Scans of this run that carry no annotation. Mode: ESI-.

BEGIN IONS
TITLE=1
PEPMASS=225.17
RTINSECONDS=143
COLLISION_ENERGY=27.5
80.94 16
83.02 100
84.06 4
124.99 10
143.04 26
207.12 66
208.19 7
209.12 5
END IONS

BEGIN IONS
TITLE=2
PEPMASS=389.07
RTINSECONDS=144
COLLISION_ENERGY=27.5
215.15 5
233.08 26
234.10 4
245.06 7
248.02 4
263.07 22
264.20 5
265.19 5
277.06 17
288.98 9
307.02 79
308.21 15
309.11 100
310.18 16
344.39 5
345.07 5
370.08 6
371.15 3
END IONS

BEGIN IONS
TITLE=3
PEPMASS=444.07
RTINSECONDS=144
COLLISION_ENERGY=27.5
190.02 4
192.09 22
206.99 10
383.10 32
400.11 100
427.13 59
END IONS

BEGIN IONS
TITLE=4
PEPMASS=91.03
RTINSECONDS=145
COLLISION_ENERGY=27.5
58.93 6
71.02 9
89.00 3
90.87 100
END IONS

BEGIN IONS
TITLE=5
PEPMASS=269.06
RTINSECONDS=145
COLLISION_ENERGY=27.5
112.99 4
131.03 43
176.14 3
180.98 6
194.03 11
207.11 6
225.06 40
251.08 100
255.06 14
END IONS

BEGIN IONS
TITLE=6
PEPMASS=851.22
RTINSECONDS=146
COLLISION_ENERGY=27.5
426.27 4
499.19 5
719.03 7
740.80 13
741.51 15
750.11 6
798.26 3
811.25 9
820.28 100
821.11 20
827.66 6
828.91 15
829.52 8
830.19 4
833.07 57
834.04 16
842.11 36
END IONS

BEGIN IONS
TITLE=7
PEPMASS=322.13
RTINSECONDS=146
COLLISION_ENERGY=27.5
159.95 100
161.05 9
END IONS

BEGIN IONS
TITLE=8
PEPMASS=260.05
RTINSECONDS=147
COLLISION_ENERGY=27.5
130.99 100
216.04 5
217.15 9
END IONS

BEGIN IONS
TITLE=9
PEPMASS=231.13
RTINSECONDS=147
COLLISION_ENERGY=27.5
74.00 77
155.91 100
187.09 5
END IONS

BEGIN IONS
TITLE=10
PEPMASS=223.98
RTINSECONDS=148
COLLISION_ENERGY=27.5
192.02 100
END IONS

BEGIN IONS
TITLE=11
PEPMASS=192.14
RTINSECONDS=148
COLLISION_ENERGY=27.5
121.02 15
133.02 9
149.04 11
149.97 100
151.12 8
164.96 7
173.95 31
191.95 75
END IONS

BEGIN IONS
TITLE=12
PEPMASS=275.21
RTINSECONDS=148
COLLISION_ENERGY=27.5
108.98 9
127.03 100
128.05 3
147.08 14
231.08 17
END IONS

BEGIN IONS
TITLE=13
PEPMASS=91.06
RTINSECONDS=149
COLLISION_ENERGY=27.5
58.98 6
70.99 8
88.94 4
90.95 100
END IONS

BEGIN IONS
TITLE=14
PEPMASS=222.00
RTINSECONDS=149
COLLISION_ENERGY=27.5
73.96 6
85.93 14
136.83 3
147.04 49
148.00 5
160.04 100
161.06 5
177.01 7
178.05 19
202.90 3
204.09 34
204.98 3
207.04 8
END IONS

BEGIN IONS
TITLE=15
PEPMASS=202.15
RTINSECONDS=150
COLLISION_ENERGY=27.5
113.90 7
130.02 27
140.09 4
158.06 100
159.10 7
184.08 3
END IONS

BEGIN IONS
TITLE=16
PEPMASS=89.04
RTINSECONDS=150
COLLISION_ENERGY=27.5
88.04 11
88.93 100
END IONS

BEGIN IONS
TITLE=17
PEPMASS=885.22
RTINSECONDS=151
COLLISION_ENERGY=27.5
755.63 6
764.55 28
765.55 5
773.59 100
774.58 18
866.53 3
END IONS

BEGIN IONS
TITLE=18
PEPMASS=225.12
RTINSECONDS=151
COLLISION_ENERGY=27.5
80.96 15
83.00 100
125.09 10
143.01 23
179.70 6
192.07 16
194.04 6
207.11 65
208.19 4
END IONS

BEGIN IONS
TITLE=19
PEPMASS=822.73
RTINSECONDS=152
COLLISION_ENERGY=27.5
426.35 3
446.29 3
769.65 4
782.68 12
791.64 100
792.47 16
795.64 9
798.41 3
799.13 4
800.38 15
801.12 15
804.73 78
805.55 13
813.44 36
814.05 14
END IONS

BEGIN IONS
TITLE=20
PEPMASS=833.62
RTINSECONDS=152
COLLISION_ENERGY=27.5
446.24 9
721.09 4
772.79 3
780.70 10
781.48 6
787.97 3
789.06 7
789.84 8
793.47 9
794.47 5
802.34 63
803.15 96
804.02 9
807.06 3
810.18 4
811.67 100
812.44 26
814.48 4
815.53 34
816.38 15
818.90 3
820.33 4
824.46 39
END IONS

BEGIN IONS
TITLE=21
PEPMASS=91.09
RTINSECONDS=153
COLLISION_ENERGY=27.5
58.98 6
70.90 8
88.94 3
90.94 100
END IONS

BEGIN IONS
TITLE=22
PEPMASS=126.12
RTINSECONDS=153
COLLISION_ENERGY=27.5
125.16 21
126.05 100
END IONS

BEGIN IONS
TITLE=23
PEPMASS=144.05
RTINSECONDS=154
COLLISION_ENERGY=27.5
99.09 1
125.12 1
143.95 100
END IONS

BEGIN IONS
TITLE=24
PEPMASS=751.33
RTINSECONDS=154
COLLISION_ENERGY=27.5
377.26 7
407.22 7
474.15 7
475.21 4
504.22 38
505.30 11
516.78 4
604.18 5
691.12 11
698.26 3
706.50 11
707.33 10
711.05 11
712.24 4
720.11 40
721.12 6
727.30 14
729.06 11
729.96 4
732.96 53
733.82 15
735.04 6
741.98 100
742.91 4
744.58 3
END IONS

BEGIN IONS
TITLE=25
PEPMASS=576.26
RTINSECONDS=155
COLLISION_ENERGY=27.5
414.15 6
500.25 3
517.22 6
559.09 100
560.17 10
END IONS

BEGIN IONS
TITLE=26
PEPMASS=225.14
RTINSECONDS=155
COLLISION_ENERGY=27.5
80.98 19
82.93 100
84.03 4
125.05 6
142.99 30
192.09 5
207.07 58
208.03 6
END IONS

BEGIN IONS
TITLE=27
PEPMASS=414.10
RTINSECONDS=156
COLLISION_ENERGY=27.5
190.03 14
293.16 3
294.22 3
311.07 3
334.22 3
341.07 45
352.17 3
353.17 26
370.27 4
379.12 3
396.25 27
397.10 100
END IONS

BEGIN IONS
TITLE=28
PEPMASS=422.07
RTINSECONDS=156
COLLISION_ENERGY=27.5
334.11 5
378.05 34
404.98 100
405.95 6
END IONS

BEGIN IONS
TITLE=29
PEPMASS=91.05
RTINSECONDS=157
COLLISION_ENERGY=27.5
58.95 5
70.99 6
89.03 6
91.02 100
END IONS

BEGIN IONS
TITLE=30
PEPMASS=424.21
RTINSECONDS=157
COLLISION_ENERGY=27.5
379.10 13
405.95 35
407.01 100
408.19 8
END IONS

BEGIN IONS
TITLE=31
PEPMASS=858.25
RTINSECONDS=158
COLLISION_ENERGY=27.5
517.21 4
726.16 5
747.78 11
748.59 13
756.84 3
757.53 6
818.16 9
827.14 100
828.05 17
836.24 28
837.10 6
839.91 37
840.60 41
848.99 35
END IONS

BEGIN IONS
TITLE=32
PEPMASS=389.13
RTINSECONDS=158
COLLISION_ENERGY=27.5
195.03 4
233.12 4
245.10 8
248.07 7
263.05 35
264.11 5
289.02 15
292.05 4
307.04 100
308.08 14
309.11 4
END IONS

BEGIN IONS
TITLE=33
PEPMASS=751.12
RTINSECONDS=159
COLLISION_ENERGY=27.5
377.27 6
391.12 4
407.03 12
474.18 7
504.20 54
505.27 10
556.29 3
689.66 4
698.44 6
705.52 5
706.57 6
711.05 11
720.06 44
720.85 13
724.54 3
726.77 7
727.49 13
728.95 10
729.89 8
732.23 4
733.05 65
733.80 25
736.97 23
737.85 5
741.69 100
742.40 26
END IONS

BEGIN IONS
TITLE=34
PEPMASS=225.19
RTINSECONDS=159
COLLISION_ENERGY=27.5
80.96 15
82.88 100
124.96 7
143.03 24
207.18 50
208.13 4
END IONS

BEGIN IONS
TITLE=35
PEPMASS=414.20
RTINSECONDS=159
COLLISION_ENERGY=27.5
190.02 17
294.14 4
334.11 4
338.21 5
341.11 43
342.25 5
353.02 25
354.15 9
355.04 13
370.17 4
396.24 22
397.16 100
398.19 12
END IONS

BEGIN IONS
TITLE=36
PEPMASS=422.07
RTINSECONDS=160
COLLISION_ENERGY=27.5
334.13 7
378.06 35
404.99 100
END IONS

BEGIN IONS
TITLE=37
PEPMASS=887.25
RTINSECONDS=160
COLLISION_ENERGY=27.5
446.27 4
554.25 7
756.67 5
775.21 4
804.40 4
838.10 3
846.74 15
847.60 3
855.76 96
856.71 25
859.62 8
860.43 3
862.61 6
863.40 4
864.82 24
865.66 6
868.68 100
869.68 31
877.57 44
END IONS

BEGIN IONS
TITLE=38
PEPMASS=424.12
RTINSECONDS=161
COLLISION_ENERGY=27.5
379.01 8
406.00 23
407.03 100
408.10 4
END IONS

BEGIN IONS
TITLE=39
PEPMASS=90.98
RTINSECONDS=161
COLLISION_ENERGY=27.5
58.95 6
71.01 9
88.87 4
91.02 100
END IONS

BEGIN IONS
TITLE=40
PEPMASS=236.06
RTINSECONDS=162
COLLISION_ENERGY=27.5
88.04 100
146.93 80
148.07 4
164.09 36
192.10 27
218.10 5
220.30 4
END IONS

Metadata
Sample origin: Rattus norvegicus
MS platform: Thermo Q Exactive Orbitrap
Study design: Study of cerebral metabolite pools in rat brain after acute cocaine injection and after withdrawal following repeated cocaine, compared with controls.
This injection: method: negative mode, reversed phase C18-PFP; material: brain tissue; chromatography: Reversed phase; ACE Excel 2 C18-PFP (100 x 2.1mm, 2um)
Dataset: Cocaine administration and withdrawal
